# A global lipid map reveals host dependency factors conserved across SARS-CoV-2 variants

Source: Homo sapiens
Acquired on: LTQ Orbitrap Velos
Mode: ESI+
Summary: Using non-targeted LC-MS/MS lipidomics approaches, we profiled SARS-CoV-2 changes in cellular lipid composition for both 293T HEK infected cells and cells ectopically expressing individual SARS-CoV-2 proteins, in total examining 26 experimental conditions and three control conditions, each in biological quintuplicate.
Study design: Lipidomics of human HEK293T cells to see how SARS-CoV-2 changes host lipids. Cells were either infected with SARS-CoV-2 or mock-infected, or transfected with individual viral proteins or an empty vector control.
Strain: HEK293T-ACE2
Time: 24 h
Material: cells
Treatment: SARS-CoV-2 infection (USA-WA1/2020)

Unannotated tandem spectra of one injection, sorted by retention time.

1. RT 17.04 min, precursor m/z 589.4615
481.524 : 6; 529.574 : 11; 531.499 : 100; 533.622 : 3; 535.993 : 3; 546.688 : 4; 570.560 : 6; 571.566 : 32; 572.621 : 5; 580.009 : 6

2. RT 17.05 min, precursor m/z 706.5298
184.074 : 100; 184.094 : 2; 185.078 : 25; 186.079 : 10

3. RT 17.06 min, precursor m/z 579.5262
135.033 : 17; 239.199 : 38; 240.197 : 36; 247.180 : 17; 248.198 : 20; 265.231 : 100; 266.242 : 87; 267.212 : 14; 322.302 : 18; 504.508 : 22

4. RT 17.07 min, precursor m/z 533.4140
273.162 : 17; 274.200 : 17; 275.162 : 37; 292.171 : 16; 293.157 : 28; 345.229 : 23; 346.239 : 55; 347.214 : 100; 514.464 : 18; 515.416 : 41

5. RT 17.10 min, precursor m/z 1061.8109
385.280 : 21; 617.924 : 20; 643.903 : 23; 759.915 : 19; 775.695 : 19; 777.512 : 21; 885.190 : 16; 1001.975 : 35; 1043.121 : 48; 1043.981 : 100

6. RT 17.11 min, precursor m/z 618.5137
340.208 : 4; 530.490 : 11; 531.487 : 7; 558.590 : 14; 576.742 : 5; 582.677 : 6; 583.711 : 4; 599.595 : 8; 600.495 : 100; 601.372 : 15

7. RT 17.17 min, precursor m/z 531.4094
111.115 : 7; 125.064 : 3; 167.097 : 5; 185.173 : 4; 273.142 : 39; 291.140 : 30; 321.278 : 54; 345.198 : 100; 512.752 : 8; 513.434 : 33

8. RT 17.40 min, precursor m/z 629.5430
203.208 : 3; 204.229 : 3; 269.184 : 4; 270.174 : 6; 271.231 : 2; 341.313 : 54; 342.303 : 100; 343.299 : 66; 344.229 : 2; 611.514 : 6

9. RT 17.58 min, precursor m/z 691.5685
183.996 : 100; 184.990 : 39; 186.074 : 20; 631.030 : 3; 673.596 : 19; 674.472 : 2

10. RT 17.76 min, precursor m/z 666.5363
184.074 : 100; 185.078 : 29; 186.079 : 14

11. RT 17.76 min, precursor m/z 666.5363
184.019 : 100; 185.024 : 34; 186.010 : 12; 648.594 : 2

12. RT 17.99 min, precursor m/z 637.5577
141.157 : 13; 155.170 : 13; 183.144 : 26; 253.055 : 29; 291.256 : 25; 309.242 : 49; 577.429 : 20; 581.345 : 19; 619.454 : 100; 620.572 : 27

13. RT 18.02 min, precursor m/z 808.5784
184.016 : 100; 185.077 : 24; 186.028 : 9; 311.308 : 2; 748.340 : 2; 749.772 : 3; 789.884 : 3; 790.706 : 11

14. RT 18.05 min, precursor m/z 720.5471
184.017 : 100; 185.022 : 23; 186.036 : 6; 336.220 : 12; 385.278 : 7; 701.617 : 3; 702.563 : 7

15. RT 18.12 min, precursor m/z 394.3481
123.111 : 8; 322.295 : 27; 323.314 : 36; 334.129 : 12; 336.319 : 7; 348.199 : 9; 358.343 : 9; 375.460 : 15; 376.286 : 100; 377.362 : 19

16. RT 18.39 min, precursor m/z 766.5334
146.982 : 16; 184.074 : 100; 340.294 : 3; 561.490 : 6; 583.472 : 13; 625.512 : 7; 707.465 : 4

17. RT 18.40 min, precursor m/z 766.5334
184.008 : 23; 583.453 : 11; 623.528 : 9; 624.591 : 21; 625.543 : 100; 707.409 : 60; 748.739 : 2; 749.523 : 3

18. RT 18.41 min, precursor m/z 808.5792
184.032 : 100; 185.032 : 21; 186.072 : 6; 570.401 : 2; 790.655 : 2

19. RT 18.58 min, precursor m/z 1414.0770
705.698 : 7; 706.594 : 93; 707.557 : 100; 708.541 : 18; 720.553 : 14; 721.593 : 16; 722.556 : 3; 889.739 : 5; 890.614 : 6; 1354.040 : 3

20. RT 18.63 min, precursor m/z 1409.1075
685.703 : 2; 703.566 : 57; 704.684 : 3; 706.504 : 75; 717.700 : 3; 720.575 : 8; 886.554 : 3; 887.725 : 4; 889.490 : 100; 890.265 : 2

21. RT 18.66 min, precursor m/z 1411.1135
703.497 : 36; 704.547 : 59; 705.723 : 18; 706.597 : 52; 707.608 : 68; 708.599 : 22; 721.617 : 13; 889.469 : 90; 890.591 : 100; 891.706 : 27

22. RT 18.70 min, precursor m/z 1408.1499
685.739 : 3; 686.665 : 4; 703.539 : 83; 704.577 : 100; 705.603 : 30; 885.345 : 3; 886.043 : 11; 886.795 : 52; 887.670 : 60; 888.675 : 23

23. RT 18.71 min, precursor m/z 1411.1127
704.714 : 4; 706.535 : 100; 707.598 : 42; 708.636 : 5; 720.589 : 13; 721.594 : 5; 889.536 : 9; 890.598 : 8; 891.673 : 8; 892.699 : 4

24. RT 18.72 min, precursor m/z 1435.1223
685.550 : 2; 703.489 : 53; 717.687 : 3; 732.520 : 73; 746.703 : 8; 913.959 : 3; 915.511 : 100

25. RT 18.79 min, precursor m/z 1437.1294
703.616 : 45; 704.582 : 47; 705.558 : 9; 732.531 : 66; 733.589 : 67; 734.550 : 14; 914.428 : 7; 915.616 : 77; 916.601 : 100; 917.594 : 24

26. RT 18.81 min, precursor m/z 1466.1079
732.648 : 100; 733.610 : 91; 734.588 : 17; 746.642 : 13; 747.634 : 14; 748.625 : 3; 915.554 : 5; 916.629 : 6; 1406.034 : 4

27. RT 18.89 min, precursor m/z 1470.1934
731.953 : 9; 732.599 : 74; 733.580 : 7; 734.639 : 7; 735.583 : 6; 736.682 : 6; 737.759 : 9; 738.647 : 52; 746.607 : 9; 915.506 : 100

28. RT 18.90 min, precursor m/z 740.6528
184.015 : 100; 185.016 : 20; 186.004 : 3; 599.477 : 5; 721.593 : 18; 722.657 : 8

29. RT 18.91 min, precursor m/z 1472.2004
732.648 : 67; 733.640 : 70; 734.624 : 13; 738.653 : 58; 739.697 : 56; 740.703 : 11; 915.123 : 21; 915.756 : 68; 916.648 : 100; 917.654 : 19

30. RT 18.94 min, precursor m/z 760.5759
184.034 : 51; 184.996 : 11; 186.030 : 4; 577.569 : 3; 701.550 : 100

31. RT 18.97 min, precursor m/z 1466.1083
732.585 : 100; 733.603 : 100; 734.585 : 18; 746.557 : 15; 747.625 : 15; 915.532 : 5; 916.591 : 7; 1406.097 : 4

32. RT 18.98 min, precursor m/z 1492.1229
732.587 : 91; 733.587 : 90; 734.642 : 18; 746.647 : 13; 747.634 : 13; 758.537 : 93; 759.595 : 100; 760.558 : 18; 772.573 : 13; 773.595 : 13

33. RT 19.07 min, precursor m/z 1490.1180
732.516 : 95; 746.521 : 13; 757.261 : 3; 758.048 : 10; 758.699 : 100; 772.534 : 16; 915.730 : 4; 941.544 : 8; 1430.953 : 6

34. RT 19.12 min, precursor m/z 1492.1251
732.564 : 85; 733.589 : 88; 734.609 : 13; 747.611 : 14; 757.919 : 9; 758.641 : 83; 759.602 : 100; 760.587 : 17; 772.640 : 11; 773.617 : 12

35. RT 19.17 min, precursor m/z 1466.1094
731.454 : 2; 732.639 : 100; 733.622 : 97; 734.610 : 16; 746.571 : 14; 747.619 : 14; 748.578 : 3; 915.588 : 5; 916.624 : 6; 1406.074 : 4

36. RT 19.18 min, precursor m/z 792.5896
184.023 : 30; 649.609 : 9; 650.619 : 14; 651.564 : 100

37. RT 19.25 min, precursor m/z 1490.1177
731.946 : 10; 732.589 : 81; 733.311 : 4; 746.590 : 13; 758.535 : 100; 772.023 : 3; 772.628 : 12; 915.437 : 4; 941.531 : 5; 1430.891 : 6

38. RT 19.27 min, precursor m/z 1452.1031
720.515 : 96; 732.519 : 100; 733.281 : 3; 734.580 : 12; 746.538 : 14; 903.563 : 8; 915.617 : 5; 1393.142 : 4

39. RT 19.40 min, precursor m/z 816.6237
184.081 : 3; 504.439 : 3; 631.645 : 28; 675.480 : 100; 728.721 : 3; 744.995 : 3; 756.661 : 5; 780.690 : 5; 798.036 : 5; 798.737 : 37

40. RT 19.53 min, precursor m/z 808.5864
184.022 : 100; 624.487 : 3; 625.548 : 10; 747.639 : 3; 748.598 : 15; 749.515 : 52; 790.734 : 2

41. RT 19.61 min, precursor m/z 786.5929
184.001 : 100; 184.991 : 28; 186.017 : 12

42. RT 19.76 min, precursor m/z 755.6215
184.074 : 100; 185.078 : 25; 186.078 : 10; 755.621 : 5

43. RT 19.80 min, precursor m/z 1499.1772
746.529 : 100; 747.577 : 4; 752.791 : 17; 753.663 : 88; 760.531 : 13; 766.703 : 4; 767.669 : 14; 929.580 : 6; 936.735 : 4; 1440.120 : 5

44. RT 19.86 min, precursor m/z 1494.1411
746.078 : 14; 746.685 : 94; 747.591 : 100; 748.574 : 17; 760.605 : 16; 761.637 : 15; 762.588 : 4; 929.729 : 6; 930.692 : 7; 1434.152 : 4

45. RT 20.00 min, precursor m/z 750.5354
184.046 : 7; 267.328 : 4; 364.274 : 96; 365.280 : 100; 366.254 : 34; 385.267 : 33; 386.298 : 48; 387.281 : 20; 731.583 : 29; 732.576 : 23

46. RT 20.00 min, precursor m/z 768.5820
184.045 : 100; 185.063 : 22; 186.037 : 5; 526.400 : 3; 527.361 : 7; 528.371 : 5; 585.527 : 9; 709.442 : 58

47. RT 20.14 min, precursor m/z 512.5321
242.249 : 2; 258.307 : 11; 270.307 : 100; 288.318 : 20; 494.523 : 4; 512.533 : 8

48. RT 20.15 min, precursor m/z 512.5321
242.194 : 4; 270.289 : 100; 288.269 : 10; 482.534 : 12; 494.482 : 64

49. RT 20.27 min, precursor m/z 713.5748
570.549 : 12; 571.554 : 13; 572.556 : 100

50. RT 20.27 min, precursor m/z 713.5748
570.596 : 13; 571.683 : 18; 572.604 : 100

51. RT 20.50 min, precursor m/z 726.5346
266.217 : 2; 361.253 : 20; 362.285 : 37; 363.277 : 23; 364.289 : 82; 365.256 : 100; 366.263 : 51; 585.618 : 2; 707.586 : 18; 708.569 : 31

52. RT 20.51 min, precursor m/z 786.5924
184.029 : 100; 185.013 : 29; 186.035 : 12; 768.829 : 3

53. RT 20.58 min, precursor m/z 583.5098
135.049 : 8; 149.151 : 7; 203.169 : 8; 269.221 : 14; 279.228 : 100; 285.263 : 16; 491.547 : 14; 509.518 : 15; 547.521 : 8; 565.444 : 33

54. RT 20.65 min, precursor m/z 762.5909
184.007 : 100; 185.025 : 24; 186.023 : 10; 378.329 : 14; 385.323 : 5; 744.584 : 3

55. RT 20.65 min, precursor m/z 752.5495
364.191 : 100; 365.243 : 99; 366.252 : 36; 387.267 : 30; 388.281 : 64; 389.285 : 32; 390.288 : 40; 391.268 : 51; 733.515 : 41; 734.551 : 35

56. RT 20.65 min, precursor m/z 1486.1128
361.817 : 17; 723.645 : 26; 734.705 : 52; 735.665 : 100; 736.700 : 46; 749.656 : 72; 756.635 : 25; 932.922 : 22; 960.834 : 29; 1119.435 : 49

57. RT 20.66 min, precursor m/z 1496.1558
734.593 : 97; 735.604 : 97; 736.601 : 15; 748.600 : 14; 749.620 : 14; 760.600 : 100; 761.610 : 100; 762.592 : 19; 774.649 : 14; 775.654 : 17

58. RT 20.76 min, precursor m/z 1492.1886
730.781 : 10; 731.639 : 43; 732.610 : 19; 745.516 : 3; 760.600 : 77; 761.623 : 21; 774.560 : 9; 775.626 : 3; 943.525 : 100; 944.590 : 35

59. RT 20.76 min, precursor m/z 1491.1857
713.648 : 2; 730.615 : 12; 731.610 : 44; 745.744 : 3; 760.543 : 80; 761.353 : 4; 774.591 : 9; 943.564 : 100

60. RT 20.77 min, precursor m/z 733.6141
184.074 : 100; 185.078 : 26; 186.079 : 10

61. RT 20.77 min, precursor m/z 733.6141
184.034 : 100; 185.061 : 26; 186.103 : 13; 714.781 : 3; 715.723 : 16

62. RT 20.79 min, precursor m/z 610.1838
149.046 : 14; 221.085 : 23; 239.096 : 16; 281.053 : 12; 285.011 : 22; 299.063 : 20; 355.072 : 100; 400.987 : 11; 415.039 : 10; 418.997 : 6

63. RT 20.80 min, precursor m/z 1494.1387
733.810 : 19; 734.625 : 94; 735.592 : 26; 748.519 : 16; 760.561 : 100; 761.593 : 39; 762.649 : 11; 774.607 : 14; 944.664 : 14; 945.747 : 14

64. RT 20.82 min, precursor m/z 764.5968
184.074 : 100; 185.078 : 45; 186.078 : 46; 187.082 : 12; 188.083 : 2

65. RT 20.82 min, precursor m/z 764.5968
184.019 : 100; 185.031 : 54; 186.041 : 50; 187.094 : 9

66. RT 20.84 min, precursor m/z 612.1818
149.045 : 29; 221.085 : 32; 239.096 : 21; 285.011 : 36; 287.008 : 30; 299.063 : 24; 301.060 : 19; 355.071 : 57; 356.072 : 36; 357.069 : 100

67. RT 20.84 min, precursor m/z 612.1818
221.082 : 6; 223.023 : 3; 267.042 : 3; 281.008 : 5; 283.010 : 5; 355.035 : 63; 356.073 : 36; 357.049 : 100; 373.088 : 5; 579.167 : 9

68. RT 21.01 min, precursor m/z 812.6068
183.999 : 100; 185.030 : 31; 186.045 : 10

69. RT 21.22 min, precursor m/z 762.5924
184.074 : 100; 185.078 : 24; 186.078 : 10; 762.597 : 2

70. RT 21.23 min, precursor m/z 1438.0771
577.582 : 90; 578.548 : 100; 579.596 : 43; 717.483 : 12; 718.537 : 44; 719.519 : 71; 720.578 : 40

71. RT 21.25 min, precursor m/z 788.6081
184.056 : 100; 185.023 : 25; 186.022 : 11

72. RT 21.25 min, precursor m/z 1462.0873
95.086 : 6; 97.102 : 3; 135.117 : 3; 239.239 : 3; 247.244 : 3; 265.254 : 12; 308.296 : 6; 339.294 : 3; 577.521 : 91; 603.537 : 100

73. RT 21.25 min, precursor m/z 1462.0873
576.940 : 4; 577.549 : 65; 603.526 : 100; 717.246 : 5; 718.396 : 40; 742.800 : 4; 743.859 : 17; 744.553 : 51

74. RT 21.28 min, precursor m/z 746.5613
95.086 : 2; 184.074 : 84; 185.078 : 8; 265.255 : 4; 266.258 : 6; 267.260 : 2; 603.536 : 9; 604.540 : 14; 605.544 : 100

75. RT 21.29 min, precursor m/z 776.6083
184.025 : 100; 185.029 : 29; 186.056 : 12; 364.222 : 36; 387.292 : 9; 390.249 : 23; 413.325 : 25; 758.563 : 11

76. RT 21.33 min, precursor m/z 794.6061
184.021 : 100; 480.421 : 3; 554.370 : 13; 653.598 : 31

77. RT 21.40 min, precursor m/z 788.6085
184.058 : 100; 185.026 : 28; 186.004 : 10; 770.718 : 4

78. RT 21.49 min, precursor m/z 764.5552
184.037 : 2; 280.298 : 4; 361.378 : 3; 378.270 : 100; 387.294 : 50; 404.282 : 12; 623.586 : 2; 746.618 : 14

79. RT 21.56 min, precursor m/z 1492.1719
718.527 : 89; 732.649 : 12; 744.614 : 5; 748.602 : 5; 774.575 : 100; 788.584 : 15; 901.653 : 4; 957.642 : 8; 1200.954 : 4; 1432.991 : 6

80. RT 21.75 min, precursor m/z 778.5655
385.305 : 25; 386.289 : 37; 387.272 : 27; 389.311 : 26; 390.259 : 58; 392.248 : 70; 393.292 : 100; 394.303 : 54; 637.738 : 4; 760.530 : 39

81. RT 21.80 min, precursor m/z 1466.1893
720.556 : 100; 721.589 : 33; 734.596 : 16; 735.664 : 7; 745.956 : 18; 746.664 : 92; 747.625 : 31; 760.630 : 16; 903.670 : 6; 929.786 : 8

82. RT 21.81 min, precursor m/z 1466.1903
720.547 : 100; 721.602 : 11; 734.577 : 15; 744.706 : 8; 745.963 : 23; 746.634 : 99; 760.687 : 14; 903.787 : 5; 929.643 : 9; 1407.060 : 6

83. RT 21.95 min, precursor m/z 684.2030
149.045 : 26; 221.085 : 34; 225.044 : 28; 239.096 : 22; 285.011 : 18; 299.063 : 17; 341.019 : 56; 355.072 : 66; 359.030 : 100; 429.090 : 43

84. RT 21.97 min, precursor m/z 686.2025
149.045 : 46; 221.085 : 47; 225.044 : 45; 341.019 : 53; 343.017 : 50; 355.072 : 51; 357.069 : 59; 359.030 : 92; 360.030 : 49; 361.028 : 100

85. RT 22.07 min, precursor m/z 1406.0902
339.297 : 22; 364.226 : 49; 365.274 : 23; 561.511 : 24; 562.476 : 15; 702.413 : 87; 703.532 : 100; 704.539 : 51; 925.040 : 18; 925.986 : 18

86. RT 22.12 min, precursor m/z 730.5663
184.074 : 3; 292.302 : 4; 293.305 : 4; 339.291 : 66; 340.294 : 100; 341.297 : 61; 390.279 : 10; 391.281 : 17; 392.284 : 9; 712.560 : 3

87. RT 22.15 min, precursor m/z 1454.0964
361.396 : 15; 364.193 : 10; 392.302 : 40; 611.496 : 16; 702.610 : 18; 751.948 : 22; 752.578 : 100; 952.884 : 9; 974.192 : 10; 975.006 : 10

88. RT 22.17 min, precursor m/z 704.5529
339.282 : 5; 340.291 : 7; 341.347 : 5; 364.292 : 17; 365.262 : 20; 366.278 : 10; 392.325 : 4; 393.298 : 4; 563.530 : 100; 686.657 : 9

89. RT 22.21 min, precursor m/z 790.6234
184.024 : 100; 185.053 : 32; 186.033 : 10; 406.364 : 8; 747.435 : 5; 772.570 : 3

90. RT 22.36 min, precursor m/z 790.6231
184.014 : 100; 185.016 : 27; 186.016 : 12

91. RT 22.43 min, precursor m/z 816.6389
184.043 : 100; 185.026 : 20; 186.046 : 10; 432.385 : 3; 798.895 : 3

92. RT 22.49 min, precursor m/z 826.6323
184.047 : 100; 524.491 : 3; 542.413 : 3; 685.649 : 3; 767.468 : 21; 783.644 : 5; 807.802 : 4; 808.819 : 12

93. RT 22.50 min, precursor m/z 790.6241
184.042 : 100; 185.037 : 30; 186.029 : 9; 385.290 : 4; 406.336 : 11; 772.779 : 2

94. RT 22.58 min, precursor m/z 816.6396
184.042 : 100; 185.007 : 29; 186.083 : 10; 797.989 : 3; 798.763 : 6

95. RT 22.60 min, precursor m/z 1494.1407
95.086 : 5; 109.102 : 6; 265.254 : 7; 308.300 : 4; 605.552 : 67; 606.556 : 100; 607.557 : 47; 748.086 : 4; 978.681 : 4; 1066.495 : 4

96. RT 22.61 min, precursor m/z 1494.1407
605.612 : 78; 606.574 : 100; 607.681 : 51; 745.389 : 8; 746.431 : 48; 747.448 : 77; 748.537 : 31

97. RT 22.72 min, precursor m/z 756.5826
95.086 : 8; 363.291 : 13; 364.264 : 12; 364.297 : 21; 365.263 : 15; 365.298 : 9; 366.268 : 9; 391.322 : 49; 392.326 : 100; 393.329 : 73

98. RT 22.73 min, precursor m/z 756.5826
363.333 : 8; 364.276 : 83; 365.297 : 100; 366.290 : 47; 391.322 : 31; 392.332 : 63; 393.305 : 53; 394.320 : 9; 615.532 : 35; 738.573 : 53

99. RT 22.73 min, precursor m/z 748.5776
184.045 : 28; 605.552 : 9; 606.608 : 33; 607.586 : 100; 729.645 : 2; 730.618 : 2

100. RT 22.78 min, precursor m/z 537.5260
127.130 : 21; 141.184 : 18; 225.201 : 47; 239.207 : 31; 263.293 : 41; 281.139 : 99; 297.269 : 36; 477.531 : 21; 481.247 : 27; 519.448 : 100
